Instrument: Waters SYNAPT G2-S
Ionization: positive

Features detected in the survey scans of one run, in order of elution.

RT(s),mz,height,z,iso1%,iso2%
723,341.618,2.5e3,-,-,-
723,433.245,2.4e3,-,-,-
723,811.598,2.3e3,-,-,-
723,417.228,2.3e3,-,-,-
723,301.074,2.3e3,-,-,-
723,520.507,2.2e3,-,-,-
723,341.879,2.1e3,-,-,-
723,341.770,2.1e3,3,85,-
723,582.257,1.9e3,-,-,-
723,341.940,1.9e3,-,-,-
723,567.917,1.6e3,-,-,-
723,343.013,1.5e3,-,-,-
723,390.273,1.4e3,-,-,-
724,730.535,6.3e3,1,55,-
724,397.292,5.3e3,-,-,-
724,284.294,5.0e3,-,-,-
724,137.133,4.2e3,-,-,-
724,830.565,3.7e3,-,-,-
724,266.283,3.3e3,-,-,-
724,420.282,3.1e3,-,-,-
724,386.275,3.0e3,-,-,-
724,342.119,2.9e3,-,-,-
724,553.383,2.8e3,-,-,-
724,254.144,2.7e3,-,-,-
724,327.226,2.7e3,-,-,-
724,151.148,2.3e3,-,-,-
724,341.961,2.2e3,-,-,-
724,489.269,2.2e3,-,-,-
724,341.978,2.1e3,-,-,-
724,608.395,2.1e3,-,-,-
724,247.241,2.0e3,-,-,-
724,685.563,1.9e3,-,-,-
724,832.581,1.9e3,-,-,-
724,416.237,1.7e3,-,-,-
724,235.169,1.6e3,-,-,-
724,413.232,1.6e3,-,-,-
724,255.142,1.5e3,-,-,-
725,123.117,6.3e3,-,-,-
725,365.322,6.0e3,-,-,-
725,491.281,5.6e3,-,-,-
725,111.117,5.1e3,-,-,-
725,764.520,3.8e3,-,-,-
725,397.323,3.6e3,-,-,-
725,716.520,3.5e3,1,49,-
725,690.503,3.5e3,1,57,-
725,341.810,3.0e3,-,-,-
725,649.515,2.7e3,-,-,-
725,471.210,2.1e3,-,-,-
725,790.550,2.0e3,-,-,-
725,951.818,2.0e3,-,-,-
725,341.824,1.9e3,-,-,-
725,551.498,1.8e3,-,-,-
725,421.270,1.5e3,-,-,-
726,311.182,4.6e3,-,-,-
726,750.537,4.3e3,1,41,-
726,341.594,3.8e3,2,50,-
726,271.190,3.7e3,-,-,-
726,523.469,3.5e3,-,-,-
726,706.532,3.0e3,-,-,-
726,343.071,2.7e3,-,-,-
726,559.273,2.7e3,-,-,-
726,601.514,2.5e3,-,-,-
726,341.726,2.2e3,3,95,-
726,125.132,2.0e3,-,-,-
726,341.949,1.9e3,-,-,-
726,398.326,1.9e3,-,-,-
726,343.283,1.8e3,-,-,-
726,748.542,1.7e3,-,-,-
727,191.143,4.2e3,-,-,-
727,341.254,3.8e3,-,-,-
727,389.272,2.9e3,-,-,-
727,748.527,2.9e3,1,49,-
727,341.238,2.4e3,-,-,-
727,359.314,2.2e3,-,-,-
727,576.298,2.2e3,-,-,-
727,341.703,2.0e3,-,-,-
727,341.991,1.9e3,-,-,-
727,583.507,1.5e3,-,-,-
728,607.392,5.5e3,-,-,-
728,692.518,5.4e3,1,44,-
728,810.596,4.5e3,-,-,-
728,796.513,4.5e3,-,-,-
728,619.365,4.4e3,-,-,-
728,341.605,3.4e3,-,-,-
728,219.174,2.9e3,-,-,-
728,731.545,1.9e3,-,-,-
728,775.480,1.7e3,-,-,-
728,311.195,1.7e3,-,-,-
728,665.394,1.6e3,-,-,-
729,107.049,5.0e3,-,-,-
729,742.531,4.1e3,-,-,-
729,790.532,3.3e3,1,57,-
729,772.581,2.3e3,-,-,-
729,707.424,1.8e3,-,-,-
731,785.583,6.5e3,-,-,-
731,727.561,4.0e3,-,-,-
731,415.035,2.6e3,-,-,-
731,794.509,2.2e3,-,-,-
731,431.226,2.1e3,-,-,-
731,567.373,1.8e3,-,-,-
